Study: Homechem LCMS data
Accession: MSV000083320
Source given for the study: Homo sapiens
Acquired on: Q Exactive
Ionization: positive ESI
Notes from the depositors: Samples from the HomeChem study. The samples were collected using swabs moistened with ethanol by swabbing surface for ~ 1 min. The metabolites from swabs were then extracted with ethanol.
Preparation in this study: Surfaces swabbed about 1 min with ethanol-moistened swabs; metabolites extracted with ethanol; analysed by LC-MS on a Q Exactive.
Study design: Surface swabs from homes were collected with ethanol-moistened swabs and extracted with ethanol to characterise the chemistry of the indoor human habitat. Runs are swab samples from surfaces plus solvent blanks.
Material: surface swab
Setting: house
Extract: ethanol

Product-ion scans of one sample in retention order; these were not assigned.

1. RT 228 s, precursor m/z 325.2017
99.0443  1.00
125.0962  0.96
307.2101  0.88
123.0805  0.84
179.1069  0.63
289.1807  0.63
203.1064  0.61
107.0855  0.61
83.0493  0.58
135.0805  0.57
93.0700  0.56
95.0857  0.56
81.0703  0.54
91.0543  0.53
137.0964  0.53
249.1130  0.49
109.0651  0.49
111.0807  0.49

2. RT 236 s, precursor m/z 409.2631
409.2573  1.00
99.0443  0.14
125.0961  0.14
109.0651  0.12
107.0858  0.11
85.0650  0.11
123.0806  0.10
93.0700  0.10
97.0649  0.09
95.0858  0.09
81.0702  0.09
149.0963  0.09
111.0806  0.08
95.0493  0.08
99.0807  0.07
145.1016  0.07
153.0913  0.07
119.0856  0.07

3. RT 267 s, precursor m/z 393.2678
393.2648  1.00
127.1118  0.72
205.1228  0.67
163.1120  0.63
125.0963  0.62
109.0650  0.60
123.0806  0.59
99.0443  0.55
233.1153  0.51
83.0494  0.51
135.0806  0.48
375.2543  0.47
107.0857  0.46
149.0963  0.46
93.0700  0.44
121.1014  0.41
145.1013  0.40
119.0857  0.40

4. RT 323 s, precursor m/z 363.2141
363.2144  1.00
107.0858  0.18
95.0856  0.17
81.0701  0.17
93.0700  0.17
109.1013  0.16
133.1013  0.14
151.1119  0.13
123.0804  0.13
121.1013  0.13
125.0962  0.12
119.0858  0.11
109.0652  0.10
149.0962  0.09
145.1009  0.09
147.1170  0.08
105.0698  0.08
163.1119  0.08

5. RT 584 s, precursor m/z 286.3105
286.3108  1.00
234.9005  0.13
224.8985  0.10
268.3009  0.07
262.8964  0.07
206.8885  0.05
239.8787  0.05
116.9723  0.05
240.8748  0.05
235.8981  0.05
211.8837  0.05
229.8937  0.04
241.2372  0.04

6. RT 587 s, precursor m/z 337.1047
337.1047  1.00
290.8771  0.09
218.8683  0.06
224.9382  0.05
272.8678  0.05
283.7982  0.04
164.9483  0.04
234.1907  0.04
76.9217  0.04
